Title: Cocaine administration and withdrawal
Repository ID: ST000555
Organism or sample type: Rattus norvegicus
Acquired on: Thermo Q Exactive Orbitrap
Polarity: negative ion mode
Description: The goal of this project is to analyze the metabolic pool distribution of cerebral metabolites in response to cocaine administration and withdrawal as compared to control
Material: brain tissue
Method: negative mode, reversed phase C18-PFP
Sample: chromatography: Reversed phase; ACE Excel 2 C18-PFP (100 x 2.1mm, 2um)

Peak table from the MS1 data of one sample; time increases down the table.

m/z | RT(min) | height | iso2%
432.7 | 5.95 | 6.6e4 | -
560.5 | 5.95 | 5.6e4 | -
646.7 | 5.95 | 5.5e4 | -
403.3 | 5.95 | 5.5e4 | -
415.2 | 5.95 | 4.2e5 | -
367.4 | 5.95 | 2.8e5 | -
445.4 | 5.95 | 2.1e5 | -
396.9 | 5.95 | 1.5e5 | -
759.6 | 5.95 | 9.9e4 | -
353.1 | 5.95 | 8.6e4 | -
309.3 | 5.95 | 8.3e4 | -
433.2 | 5.95 | 6.7e4 | -
444.4 | 5.95 | 6.5e4 | -
874.7 | 5.95 | 6.4e4 | -
480.4 | 5.96 | 6.8e5 | 8
279.3 | 5.96 | 3.9e5 | -
352.9 | 5.96 | 1.1e5 | -
352.4 | 5.96 | 5.7e4 | -
634.9 | 5.97 | 1.5e5 | 21
658.9 | 5.97 | 5.8e4 | -
760.6 | 5.97 | 6.6e4 | -
831.6 | 5.98 | 1.0e5 | -
717.6 | 5.98 | 6.4e4 | -
377.0 | 5.99 | 8.1e5 | 5
419.6 | 5.99 | 1.9e5 | -
299.3 | 5.99 | 1.5e5 | -
965.2 | 5.99 | 1.3e5 | 16
408.3 | 5.99 | 1.2e5 | -
91.0 | 5.99 | 7.4e4 | -
754.7 | 5.99 | 7.2e4 | -
645.6 | 5.99 | 6.4e4 | -
391.2 | 5.99 | 2.8e6 | 5
303.3 | 5.99 | 2.5e6 | 3
285.3 | 5.99 | 1.9e6 | 3
420.6 | 5.99 | 9.3e5 | 6
409.0 | 5.99 | 4.3e5 | 5
317.2 | 5.99 | 4.0e5 | 7
376.2 | 5.99 | 1.5e5 | -
355.3 | 5.99 | 8.9e4 | -
418.4 | 5.99 | 6.3e4 | -
395.4 | 5.99 | 6.1e4 | -
417.3 | 6.01 | 6.7e4 | -
582.1 | 6.02 | 7.4e5 | 5
595.4 | 6.02 | 1.2e5 | -
435.3 | 6.02 | 6.9e4 | -
604.0 | 6.02 | 6.5e4 | -
687.8 | 6.02 | 5.3e4 | 18
596.0 | 6.02 | 6.3e5 | 6
665.8 | 6.02 | 8.9e4 | 20
566.3 | 6.02 | 6.1e4 | 13
603.8 | 6.02 | 5.7e4 | -
279.3 | 6.03 | 3.2e6 | -
396.8 | 6.03 | 1.1e6 | 5
352.9 | 6.03 | 9.7e5 | 5
395.9 | 6.03 | 1.9e5 | -
352.3 | 6.03 | 1.8e5 | -
659.6 | 6.03 | 1.4e5 | -
311.3 | 6.03 | 7.9e4 | 14
325.4 | 6.05 | 1.2e5 | -
875.5 | 6.06 | 5.3e4 | -
417.3 | 6.09 | 5.1e5 | 5
329.3 | 6.09 | 1.5e5 | -
403.1 | 6.09 | 1.1e5 | -
446.6 | 6.09 | 1.0e5 | -
434.9 | 6.09 | 5.5e4 | -
527.4 | 6.10 | 8.6e4 | 11
267.3 | 6.11 | 7.6e4 | -
936.0 | 6.14 | 6.6e4 | -
925.2 | 6.15 | 1.9e5 | -
714.5 | 6.16 | 1.1e5 | -
305.3 | 6.18 | 1.6e5 | 4
393.2 | 6.18 | 5.3e4 | 9
409.4 | 6.19 | 1.7e5 | 11
422.8 | 6.19 | 6.9e4 | -
378.9 | 6.19 | 6.1e4 | -
863.6 | 6.20 | 1.1e5 | -
282.3 | 6.24 | 6.3e4 | -
398.9 | 6.25 | 7.7e4 | -
354.9 | 6.25 | 6.4e4 | -
400.9 | 6.27 | 5.8e4 | -
